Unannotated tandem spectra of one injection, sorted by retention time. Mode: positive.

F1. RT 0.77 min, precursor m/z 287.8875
```text
(83.062,38%)
(89.001,5%)
(141.992,28%)
(142.021,28%)
(180.034,38%)
(196.064,20%)
(204.097,31%)
(228.122,100%)
(244.086,11%)
(249.100,31%)
(262.097,24%)
(272.160,30%)
```

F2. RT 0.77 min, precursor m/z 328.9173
```text
(170.114,4%)
(186.082,4%)
(188.129,15%)
(189.083,4%)
(206.142,5%)
(214.072,6%)
(216.106,4%)
(224.091,4%)
(225.113,100%)
(226.112,9%)
(228.108,4%)
(231.087,4%)
(232.084,5%)
(244.084,13%)
(246.070,4%)
(246.136,6%)
(262.098,4%)
(313.005,4%)
```

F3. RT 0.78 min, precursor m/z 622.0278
```text
(205.064,11%)
(228.118,20%)
(229.126,15%)
(288.933,7%)
(328.168,9%)
(353.023,15%)
(414.060,13%)
(414.143,9%)
(415.028,16%)
(415.953,11%)
(417.981,11%)
(419.020,5%)
(455.982,10%)
(467.195,18%)
(475.995,5%)
(477.994,20%)
(585.078,5%)
(622.026,100%)
```

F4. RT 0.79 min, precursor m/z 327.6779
```text
(83.081,4%)
(142.017,4%)
(142.070,4%)
(174.084,10%)
(189.133,3%)
(206.130,3%)
(213.075,3%)
(214.073,7%)
(216.108,8%)
(225.057,3%)
(225.112,100%)
(225.174,4%)
(226.075,5%)
(244.089,5%)
(262.095,6%)
(327.681,12%)
```

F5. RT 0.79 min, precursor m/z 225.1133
```text
(113.964,15%)
(117.980,14%)
(174.080,32%)
(178.037,27%)
(179.178,20%)
(183.044,21%)
(186.075,12%)
(188.127,64%)
(190.019,13%)
(206.145,16%)
(216.114,26%)
(225.115,100%)
```

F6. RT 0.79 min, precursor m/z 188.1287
```text
(119.975,8%)
(145.933,24%)
(148.970,15%)
(170.117,29%)
(170.154,6%)
(188.130,100%)
```

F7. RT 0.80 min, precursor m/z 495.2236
```text
(206.137,30%)
(214.072,17%)
(226.069,17%)
(228.123,22%)
(244.087,35%)
(245.090,26%)
(262.098,34%)
(285.119,17%)
(290.095,100%)
(329.146,19%)
(344.124,14%)
(357.139,14%)
(374.149,31%)
(375.147,26%)
(392.156,19%)
(449.223,75%)
(450.226,16%)
(451.212,31%)
```

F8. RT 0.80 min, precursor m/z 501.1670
```text
(188.127,42%)
(228.119,68%)
(229.124,32%)
(242.048,20%)
(260.067,64%)
(266.085,18%)
(278.062,29%)
(294.040,17%)
(294.084,18%)
(296.037,73%)
(299.044,16%)
(335.130,34%)
(337.048,16%)
(352.145,17%)
(396.133,18%)
(464.152,16%)
(465.183,100%)
(466.212,21%)
```

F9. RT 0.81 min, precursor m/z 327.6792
```text
(134.056,7%)
(169.006,7%)
(170.110,6%)
(174.087,9%)
(188.127,13%)
(206.147,20%)
(214.066,6%)
(225.112,100%)
(244.083,33%)
(246.127,9%)
(262.093,20%)
(266.995,5%)
(267.064,7%)
(267.259,6%)
(268.060,8%)
(285.128,6%)
(290.825,8%)
(327.678,18%)
```

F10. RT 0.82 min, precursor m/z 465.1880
```text
(174.011,37%)
(202.055,27%)
(230.049,52%)
(241.039,21%)
(242.048,61%)
(259.041,19%)
(260.069,32%)
(262.114,32%)
(264.073,22%)
(273.052,27%)
(301.083,21%)
(302.121,21%)
(316.104,17%)
(334.121,28%)
(390.120,16%)
(418.260,17%)
(446.176,18%)
(465.184,100%)
```

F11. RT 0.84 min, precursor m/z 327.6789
```text
(142.023,7%)
(186.080,5%)
(188.127,7%)
(196.065,4%)
(206.139,7%)
(225.111,100%)
(226.119,8%)
(227.112,7%)
(228.119,5%)
(228.282,3%)
(241.011,3%)
(244.088,4%)
(252.005,4%)
(259.013,3%)
(262.090,5%)
(327.679,21%)
```

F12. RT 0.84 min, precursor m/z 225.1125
```text
(111.992,6%)
(114.019,13%)
(114.971,13%)
(140.993,10%)
(142.021,15%)
(183.063,9%)
(188.126,52%)
(206.142,12%)
(214.080,9%)
(225.114,100%)
```

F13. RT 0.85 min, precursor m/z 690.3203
```text
(244.086,48%)
(245.090,30%)
(262.090,9%)
(272.085,11%)
(280.062,42%)
(298.070,19%)
(301.132,10%)
(317.094,9%)
(360.143,9%)
(374.150,65%)
(449.220,71%)
(465.205,19%)
(485.192,100%)
(486.207,39%)
(487.187,37%)
(488.195,11%)
(664.985,9%)
(668.195,36%)
```

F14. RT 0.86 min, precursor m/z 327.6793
```text
(144.099,4%)
(170.113,5%)
(178.991,4%)
(188.126,13%)
(189.126,9%)
(189.148,4%)
(201.079,4%)
(206.137,6%)
(213.080,9%)
(214.067,5%)
(225.112,100%)
(226.116,6%)
(228.127,4%)
(234.085,5%)
(244.076,8%)
(246.130,5%)
(247.118,6%)
(309.254,5%)
```

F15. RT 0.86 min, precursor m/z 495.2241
```text
(188.020,8%)
(214.081,16%)
(228.124,11%)
(244.081,36%)
(262.095,28%)
(285.887,7%)
(287.195,11%)
(288.072,8%)
(290.092,21%)
(291.106,12%)
(327.122,7%)
(374.152,11%)
(389.177,6%)
(449.214,100%)
(449.320,10%)
(450.212,12%)
(450.285,8%)
(451.212,9%)
```

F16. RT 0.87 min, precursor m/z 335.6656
```text
(129.049,19%)
(151.106,23%)
(188.126,48%)
(197.019,17%)
(202.010,22%)
(206.140,100%)
(212.033,18%)
(216.065,17%)
(230.052,38%)
(242.051,33%)
(244.084,34%)
(253.121,20%)
(256.045,23%)
(260.052,25%)
(261.056,29%)
(263.107,19%)
(290.111,18%)
(317.130,22%)
```

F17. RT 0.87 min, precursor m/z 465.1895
```text
(173.986,44%)
(186.989,40%)
(204.056,65%)
(206.138,29%)
(212.039,30%)
(243.048,30%)
(243.138,31%)
(260.052,47%)
(261.059,27%)
(278.073,30%)
(316.092,28%)
(316.115,49%)
(334.116,42%)
(335.130,100%)
(355.076,37%)
(390.114,82%)
(400.019,39%)
(465.188,88%)
```

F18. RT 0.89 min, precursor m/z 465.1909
```text
(171.122,28%)
(188.131,31%)
(201.039,24%)
(206.137,24%)
(212.036,66%)
(213.054,31%)
(228.035,25%)
(242.045,24%)
(260.061,83%)
(278.107,23%)
(286.095,42%)
(316.105,20%)
(334.120,74%)
(335.125,43%)
(389.129,25%)
(390.130,31%)
(447.178,25%)
(465.190,100%)
```

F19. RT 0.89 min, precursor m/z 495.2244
```text
(170.028,9%)
(183.966,8%)
(201.003,11%)
(214.076,21%)
(226.069,12%)
(244.087,37%)
(245.088,6%)
(262.095,26%)
(272.029,7%)
(290.090,47%)
(291.098,12%)
(320.058,6%)
(332.118,6%)
(374.152,14%)
(449.217,100%)
(450.216,16%)
(450.280,10%)
(495.222,10%)
```

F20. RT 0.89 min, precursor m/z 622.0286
```text
(212.032,13%)
(248.992,11%)
(252.930,7%)
(259.166,8%)
(267.938,6%)
(286.344,5%)
(311.945,6%)
(312.938,7%)
(332.941,9%)
(353.948,8%)
(373.963,9%)
(415.091,11%)
(416.060,6%)
(461.212,8%)
(540.005,17%)
(558.018,8%)
(562.946,6%)
(622.032,100%)
```

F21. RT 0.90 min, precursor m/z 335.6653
```text
(151.108,34%)
(170.119,23%)
(188.125,75%)
(206.139,100%)
(207.143,35%)
(212.035,22%)
(215.055,29%)
(228.122,23%)
(230.047,35%)
(233.096,40%)
(251.065,30%)
(256.066,26%)
(260.061,70%)
(261.057,27%)
(278.068,28%)
(283.065,27%)
(290.091,22%)
(318.128,26%)
```

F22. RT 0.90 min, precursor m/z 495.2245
```text
(83.991,8%)
(114.026,11%)
(214.079,23%)
(228.116,23%)
(244.090,32%)
(262.097,37%)
(263.098,10%)
(280.100,9%)
(285.111,9%)
(288.078,23%)
(290.091,43%)
(356.131,9%)
(374.148,24%)
(375.146,13%)
(447.921,8%)
(449.215,100%)
(449.279,13%)
(450.223,29%)
```

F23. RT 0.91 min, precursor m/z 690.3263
```text
(232.085,12%)
(244.081,18%)
(245.084,14%)
(262.094,13%)
(282.055,7%)
(305.892,9%)
(319.159,7%)
(336.150,7%)
(374.147,24%)
(375.157,8%)
(413.181,10%)
(431.206,8%)
(449.215,39%)
(450.225,19%)
(485.196,100%)
(486.195,21%)
(487.190,36%)
(488.195,16%)
```

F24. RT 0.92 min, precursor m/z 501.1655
```text
(182.028,15%)
(188.128,34%)
(189.132,15%)
(202.048,20%)
(205.071,15%)
(212.036,57%)
(224.035,14%)
(228.050,12%)
(228.118,37%)
(230.044,13%)
(260.057,28%)
(278.019,16%)
(279.066,15%)
(280.017,13%)
(296.038,99%)
(298.034,48%)
(465.191,100%)
(466.190,22%)
```

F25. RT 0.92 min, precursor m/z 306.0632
```text
(99.083,16%)
(110.062,24%)
(193.020,19%)
(195.020,11%)
(200.020,23%)
(201.047,15%)
(203.999,17%)
(212.043,19%)
(228.119,16%)
(230.047,14%)
(231.041,21%)
(259.254,20%)
(260.058,100%)
(261.060,12%)
(261.148,23%)
(280.079,12%)
(287.151,21%)
(306.068,47%)
```

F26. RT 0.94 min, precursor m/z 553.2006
```text
(228.122,90%)
(229.125,12%)
(302.049,9%)
(305.160,13%)
(305.348,11%)
(344.711,3%)
(347.096,11%)
(348.070,100%)
(349.075,7%)
(436.236,14%)
(454.191,9%)
(455.193,7%)
(460.189,24%)
(493.189,19%)
```

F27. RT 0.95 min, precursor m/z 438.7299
```text
(102.058,6%)
(184.012,5%)
(188.128,9%)
(197.006,4%)
(206.139,100%)
(207.139,23%)
(212.040,13%)
(228.119,8%)
(229.123,7%)
(230.043,8%)
(231.132,6%)
(236.088,5%)
(242.051,10%)
(260.059,31%)
(278.069,9%)
(335.135,5%)
(390.118,6%)
(430.168,5%)
```

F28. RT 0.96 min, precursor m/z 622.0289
```text
(164.954,9%)
(225.935,7%)
(229.954,6%)
(249.991,6%)
(250.910,8%)
(274.936,9%)
(285.949,6%)
(290.924,8%)
(329.955,6%)
(368.083,7%)
(416.128,6%)
(421.120,7%)
(455.986,6%)
(475.990,6%)
(540.008,11%)
(558.023,6%)
(570.101,6%)
(622.030,100%)
```

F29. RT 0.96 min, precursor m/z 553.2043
```text
(206.138,25%)
(228.061,5%)
(228.122,100%)
(229.124,8%)
(269.047,8%)
(269.096,13%)
(348.069,81%)
(349.082,10%)
(435.213,17%)
(436.266,15%)
(457.244,11%)
(460.186,21%)
(465.186,13%)
(466.218,11%)
(489.120,11%)
```

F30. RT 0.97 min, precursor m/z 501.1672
```text
(188.130,17%)
(228.119,46%)
(230.049,24%)
(242.048,21%)
(260.060,55%)
(280.016,11%)
(295.092,10%)
(296.033,42%)
(296.106,17%)
(296.195,11%)
(297.032,14%)
(298.028,14%)
(301.089,14%)
(317.116,10%)
(337.059,11%)
(338.067,11%)
(448.190,11%)
(465.187,100%)
```

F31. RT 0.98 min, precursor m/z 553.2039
```text
(206.135,13%)
(207.138,9%)
(212.039,9%)
(226.238,8%)
(228.124,87%)
(229.124,32%)
(230.131,13%)
(303.061,8%)
(347.122,6%)
(347.200,10%)
(348.073,100%)
(350.045,10%)
(352.928,4%)
(360.158,3%)
(364.050,15%)
(389.092,12%)
(455.228,8%)
(474.184,18%)
```

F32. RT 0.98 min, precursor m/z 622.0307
```text
(227.925,6%)
(230.921,4%)
(247.931,7%)
(248.909,10%)
(260.056,12%)
(269.966,5%)
(270.984,5%)
(287.950,7%)
(288.926,5%)
(290.918,5%)
(307.995,4%)
(349.957,5%)
(416.136,4%)
(435.227,4%)
(540.006,4%)
(541.011,3%)
(558.015,6%)
(622.027,100%)
```

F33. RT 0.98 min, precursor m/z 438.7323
```text
(188.129,15%)
(202.054,5%)
(205.061,8%)
(206.075,4%)
(206.137,100%)
(207.140,10%)
(229.124,7%)
(230.132,12%)
(231.117,6%)
(234.101,3%)
(242.048,7%)
(260.057,26%)
(261.058,13%)
(335.126,13%)
(336.126,3%)
(337.135,4%)
(372.113,5%)
(390.117,6%)
```

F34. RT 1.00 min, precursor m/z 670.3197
```text
(188.131,6%)
(212.068,15%)
(232.059,9%)
(258.038,15%)
(260.063,34%)
(317.116,9%)
(335.128,16%)
(390.119,16%)
(429.173,7%)
(460.184,6%)
(462.006,8%)
(463.986,10%)
(465.188,100%)
(466.194,28%)
(468.012,6%)
(468.177,11%)
(506.159,7%)
(575.182,6%)
```

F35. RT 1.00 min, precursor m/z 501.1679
```text
(129.101,19%)
(153.994,16%)
(162.960,17%)
(188.130,47%)
(228.121,68%)
(240.029,16%)
(242.047,27%)
(248.078,15%)
(260.057,31%)
(262.043,18%)
(278.030,17%)
(296.033,100%)
(297.034,22%)
(297.108,17%)
(298.035,35%)
(337.072,18%)
(463.226,22%)
(465.189,99%)
```

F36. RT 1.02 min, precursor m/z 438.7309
```text
(206.140,100%)
(207.145,18%)
(208.145,12%)
(212.038,5%)
(228.127,5%)
(230.049,14%)
(230.128,9%)
(231.084,9%)
(233.096,4%)
(242.051,8%)
(244.058,5%)
(258.053,6%)
(260.058,14%)
(301.078,5%)
(318.125,8%)
(335.124,11%)
(336.131,9%)
(390.125,4%)
```

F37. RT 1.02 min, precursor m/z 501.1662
```text
(167.968,21%)
(181.998,15%)
(201.998,14%)
(212.035,36%)
(228.119,52%)
(230.046,23%)
(260.057,86%)
(262.040,17%)
(278.025,20%)
(278.066,15%)
(280.016,15%)
(296.037,60%)
(297.043,16%)
(298.029,19%)
(301.070,15%)
(335.118,26%)
(465.191,100%)
(466.195,41%)
```

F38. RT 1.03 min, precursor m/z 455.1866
```text
(132.109,39%)
(170.113,26%)
(228.120,22%)
(228.149,35%)
(233.097,30%)
(249.061,42%)
(250.055,28%)
(251.199,27%)
(252.088,40%)
(253.067,25%)
(322.114,35%)
(335.112,22%)
(361.164,24%)
(417.222,22%)
(419.164,39%)
(435.227,100%)
(436.241,30%)
(455.188,54%)
```

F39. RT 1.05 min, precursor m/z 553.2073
```text
(228.117,100%)
(228.243,4%)
(229.124,12%)
(301.060,10%)
(312.071,7%)
(348.074,55%)
(349.071,8%)
(349.098,9%)
(349.132,7%)
(350.071,10%)
(350.121,5%)
(394.042,6%)
(417.084,5%)
(441.994,6%)
(460.187,12%)
(550.003,9%)
```

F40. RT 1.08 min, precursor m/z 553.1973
```text
(205.091,25%)
(227.030,6%)
(228.122,100%)
(229.120,49%)
(232.985,5%)
(329.013,16%)
(348.071,71%)
(349.024,9%)
(349.086,28%)
(350.062,29%)
(350.129,8%)
(368.999,18%)
(389.097,20%)
(471.182,13%)
(484.958,7%)
(508.156,30%)
(515.953,20%)
(551.283,22%)
```

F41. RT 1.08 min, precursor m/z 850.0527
```text
(228.118,65%)
(319.930,7%)
(324.039,8%)
(332.987,8%)
(359.951,7%)
(360.937,12%)
(388.979,9%)
(401.982,9%)
(449.795,6%)
(457.181,6%)
(604.987,7%)
(611.847,7%)
(675.975,7%)
(807.999,100%)
(809.047,16%)
(809.116,6%)
(810.006,7%)
(850.053,31%)
```

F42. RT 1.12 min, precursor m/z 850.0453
```text
(227.922,9%)
(228.117,17%)
(229.122,8%)
(245.930,9%)
(267.993,8%)
(271.925,8%)
(357.959,7%)
(359.943,10%)
(408.956,9%)
(436.934,8%)
(542.959,12%)
(588.983,11%)
(655.977,18%)
(675.981,17%)
(757.591,9%)
(808.000,100%)
(809.008,8%)
(850.037,45%)
```

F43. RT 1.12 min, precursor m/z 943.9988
```text
(186.040,31%)
(228.122,52%)
(794.984,29%)
(807.920,26%)
(823.684,5%)
(905.275,29%)
(943.998,100%)
```

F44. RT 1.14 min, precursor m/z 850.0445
```text
(227.082,9%)
(233.088,11%)
(267.020,7%)
(299.939,14%)
(333.282,8%)
(348.965,9%)
(363.197,8%)
(445.015,10%)
(471.950,6%)
(540.752,6%)
(543.971,8%)
(563.969,8%)
(563.997,7%)
(631.383,8%)
(675.985,24%)
(808.007,100%)
(808.079,8%)
(809.000,34%)
```

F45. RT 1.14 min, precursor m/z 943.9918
```text
(228.124,10%)
(232.131,4%)
(256.813,8%)
(376.813,8%)
(463.854,7%)
(533.825,5%)
(640.899,10%)
(724.404,13%)
(746.019,5%)
(795.877,4%)
(943.995,100%)
```

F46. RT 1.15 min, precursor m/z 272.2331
```text
(112.994,10%)
(185.006,12%)
(191.942,11%)
(195.185,4%)
(202.950,12%)
(209.164,11%)
(219.127,12%)
(227.175,100%)
(228.174,14%)
(257.122,8%)
```

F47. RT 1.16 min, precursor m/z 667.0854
```text
(225.925,5%)
(245.978,7%)
(330.943,8%)
(362.024,5%)
(373.964,7%)
(417.841,8%)
(455.969,6%)
(464.109,10%)
(477.980,6%)
(479.867,8%)
(480.823,6%)
(503.376,12%)
(540.009,8%)
(597.998,10%)
(622.030,100%)
(622.101,19%)
(623.030,28%)
(655.824,6%)
```

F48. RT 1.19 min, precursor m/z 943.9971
```text
(426.798,8%)
(426.885,14%)
(545.915,7%)
(549.037,12%)
(614.861,10%)
(653.850,8%)
(656.733,11%)
(673.987,5%)
(701.897,8%)
(731.954,8%)
(759.736,5%)
(899.784,6%)
(901.062,8%)
(943.989,100%)
```

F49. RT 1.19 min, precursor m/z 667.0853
```text
(241.035,4%)
(246.923,5%)
(248.943,5%)
(257.928,4%)
(269.930,5%)
(291.941,5%)
(309.951,4%)
(311.944,5%)
(352.937,6%)
(393.966,12%)
(429.994,6%)
(475.988,7%)
(477.984,5%)
(485.178,4%)
(622.031,100%)
(623.040,22%)
(624.027,4%)
(642.889,4%)
```

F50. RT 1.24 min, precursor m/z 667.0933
```text
(229.110,5%)
(249.054,5%)
(269.931,7%)
(271.907,5%)
(287.946,5%)
(290.983,5%)
(411.982,7%)
(457.981,6%)
(476.011,14%)
(478.968,5%)
(540.009,5%)
(545.987,9%)
(621.978,8%)
(622.028,100%)
(622.137,6%)
(623.025,34%)
(624.041,9%)
(625.860,7%)
```

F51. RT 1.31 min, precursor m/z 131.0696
```text
(113.057,38%)
(113.920,14%)
(113.961,36%)
(131.068,100%)
```

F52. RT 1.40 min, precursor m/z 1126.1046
```text
(146.058,8%)
(188.070,55%)
(189.074,14%)
(190.085,7%)
(205.097,100%)
(206.101,26%)
(208.098,35%)
(396.973,12%)
(675.968,7%)
(803.789,15%)
(922.021,68%)
(924.045,8%)
(930.753,7%)
(934.892,8%)
(939.089,15%)
(943.963,9%)
(988.630,9%)
(1011.797,12%)
```

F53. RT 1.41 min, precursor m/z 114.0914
```text
(90.948,27%)
(114.092,100%)
```

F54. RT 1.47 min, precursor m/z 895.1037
```text
(173.076,31%)
(228.924,20%)
(515.261,10%)
(515.719,12%)
(561.977,26%)
(675.980,14%)
(677.306,24%)
(677.981,12%)
(700.234,13%)
(736.614,16%)
(767.986,11%)
(783.001,22%)
(808.004,100%)
(808.989,30%)
(828.838,16%)
(850.060,41%)
(851.144,16%)
(852.041,20%)
```

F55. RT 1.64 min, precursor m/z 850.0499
```text
(226.995,10%)
(359.934,22%)
(368.973,10%)
(451.949,16%)
(452.955,13%)
(464.126,10%)
(487.865,11%)
(491.885,13%)
(564.046,11%)
(593.225,10%)
(605.933,14%)
(655.993,11%)
(675.985,14%)
(714.636,10%)
(738.820,12%)
(808.005,100%)
(809.000,24%)
(850.043,42%)
```

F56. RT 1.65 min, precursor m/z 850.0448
```text
(175.987,7%)
(227.924,9%)
(228.115,9%)
(236.947,11%)
(245.931,8%)
(248.915,7%)
(254.965,9%)
(299.928,7%)
(431.956,7%)
(451.948,8%)
(592.034,7%)
(635.939,7%)
(675.962,14%)
(676.017,15%)
(807.997,100%)
(808.111,13%)
(809.006,11%)
(850.050,27%)
```

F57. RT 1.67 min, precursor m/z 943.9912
```text
(356.907,6%)
(507.871,6%)
(625.931,3%)
(706.620,3%)
(733.968,6%)
(752.018,5%)
(757.494,5%)
(840.613,3%)
(849.332,6%)
(866.860,3%)
(943.998,100%)
```

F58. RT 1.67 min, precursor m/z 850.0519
```text
(248.930,8%)
(299.924,5%)
(301.175,5%)
(329.980,5%)
(384.969,5%)
(388.993,5%)
(425.749,6%)
(431.947,10%)
(449.956,5%)
(566.577,5%)
(583.983,6%)
(634.271,5%)
(675.994,16%)
(808.001,100%)
(809.003,7%)
(809.216,5%)
(812.782,5%)
(850.057,22%)
```

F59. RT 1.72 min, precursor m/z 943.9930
```text
(180.037,5%)
(229.137,7%)
(294.135,7%)
(583.989,3%)
(642.661,5%)
(648.858,5%)
(656.854,3%)
(671.923,4%)
(719.323,10%)
(751.558,2%)
(774.166,5%)
(779.562,4%)
(792.841,5%)
(883.868,4%)
(943.984,100%)
```

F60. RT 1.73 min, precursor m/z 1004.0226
```text
(186.071,13%)
(226.111,15%)
(363.882,11%)
(385.710,14%)
(487.845,10%)
(596.836,10%)
(616.040,7%)
(712.655,13%)
(718.918,11%)
(726.724,8%)
(756.737,7%)
(793.276,15%)
(922.589,7%)
(943.869,8%)
(943.987,100%)
(944.979,14%)
(945.022,28%)
(957.980,11%)
```

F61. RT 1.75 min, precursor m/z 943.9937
```text
(168.060,16%)
(305.991,4%)
(411.916,9%)
(426.694,6%)
(439.915,9%)
(596.820,7%)
(748.772,6%)
(801.254,16%)
(943.995,100%)
```

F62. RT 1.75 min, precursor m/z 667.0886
```text
(227.930,11%)
(248.000,10%)
(249.923,8%)
(288.932,15%)
(309.956,11%)
(317.141,8%)
(321.887,7%)
(393.962,10%)
(416.977,8%)
(459.083,13%)
(477.998,27%)
(558.018,9%)
(622.032,100%)
(622.859,7%)
(623.036,42%)
(625.068,12%)
(644.012,9%)
(664.268,9%)
```

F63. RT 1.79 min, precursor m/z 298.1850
```text
(107.075,44%)
(133.081,26%)
(199.156,44%)
(219.133,32%)
(235.122,44%)
(239.248,5%)
(253.130,58%)
(279.231,23%)
(283.174,33%)
(298.185,100%)
```

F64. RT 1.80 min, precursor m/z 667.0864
```text
(210.921,6%)
(246.977,8%)
(274.935,9%)
(291.943,7%)
(331.952,11%)
(333.942,6%)
(341.016,6%)
(349.958,9%)
(401.915,9%)
(413.981,10%)
(461.997,10%)
(477.972,7%)
(540.005,8%)
(621.963,7%)
(622.026,100%)
(623.030,20%)
(623.076,8%)
(650.637,8%)
```

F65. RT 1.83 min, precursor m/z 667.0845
```text
(227.930,7%)
(228.917,7%)
(389.148,6%)
(456.006,8%)
(475.996,7%)
(540.001,8%)
(557.193,5%)
(558.032,10%)
(559.036,6%)
(610.084,3%)
(621.949,7%)
(622.025,100%)
(622.934,6%)
(623.045,19%)
(623.349,4%)
(635.244,3%)
```

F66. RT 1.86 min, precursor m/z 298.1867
```text
(87.048,25%)
(133.083,14%)
(171.081,10%)
(179.118,17%)
(192.874,12%)
(235.090,12%)
(248.086,15%)
(253.106,16%)
(253.133,100%)
(253.165,36%)
(254.133,41%)
(257.248,20%)
(275.258,13%)
(279.117,23%)
(281.221,11%)
(283.173,42%)
(283.211,16%)
(298.187,89%)
```

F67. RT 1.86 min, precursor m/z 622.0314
```text
(209.969,4%)
(225.904,4%)
(246.006,5%)
(249.928,4%)
(254.936,5%)
(292.930,3%)
(331.947,4%)
(333.957,4%)
(351.965,4%)
(355.056,3%)
(393.966,3%)
(414.953,4%)
(415.955,4%)
(477.996,7%)
(488.074,3%)
(539.999,11%)
(558.011,7%)
(622.028,100%)
```

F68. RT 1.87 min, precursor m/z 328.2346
```text
(130.122,18%)
(133.098,35%)
(226.103,16%)
(247.123,22%)
(282.192,19%)
(283.172,100%)
(284.170,24%)
(307.897,15%)
(326.218,20%)
(328.234,98%)
```

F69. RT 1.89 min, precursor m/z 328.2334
```text
(133.086,25%)
(143.047,12%)
(247.113,9%)
(264.170,8%)
(267.177,9%)
(270.884,11%)
(278.045,14%)
(283.173,100%)
(284.186,22%)
(284.890,13%)
(286.284,10%)
(287.132,16%)
(307.157,11%)
(328.232,91%)
```

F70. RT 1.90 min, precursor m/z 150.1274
```text
(91.053,41%)
(119.086,28%)
(132.011,32%)
(150.125,100%)
```

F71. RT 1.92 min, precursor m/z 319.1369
```text
(142.938,20%)
(175.112,25%)
(176.099,24%)
(189.046,26%)
(220.891,35%)
(236.132,35%)
(261.124,26%)
(272.958,22%)
(295.196,28%)
(296.930,24%)
(304.142,44%)
(319.140,100%)
```

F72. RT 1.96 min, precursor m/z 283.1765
```text
(90.068,20%)
(127.143,15%)
(133.084,100%)
(134.088,19%)
(177.112,18%)
(221.042,10%)
(247.063,7%)
(266.164,43%)
(283.180,52%)
```

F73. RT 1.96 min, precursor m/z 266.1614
```text
(80.951,36%)
(238.170,20%)
(266.158,100%)
```

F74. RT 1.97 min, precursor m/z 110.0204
```text
(82.999,100%)
(99.014,86%)
(110.021,99%)
```

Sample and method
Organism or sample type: Homo sapiens
Instrument: maXis
Preparation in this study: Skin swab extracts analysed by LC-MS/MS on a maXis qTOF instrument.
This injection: material: skin swab extract
Dataset: skin swabs
Keywords: skin swabs, lesions
MassIVE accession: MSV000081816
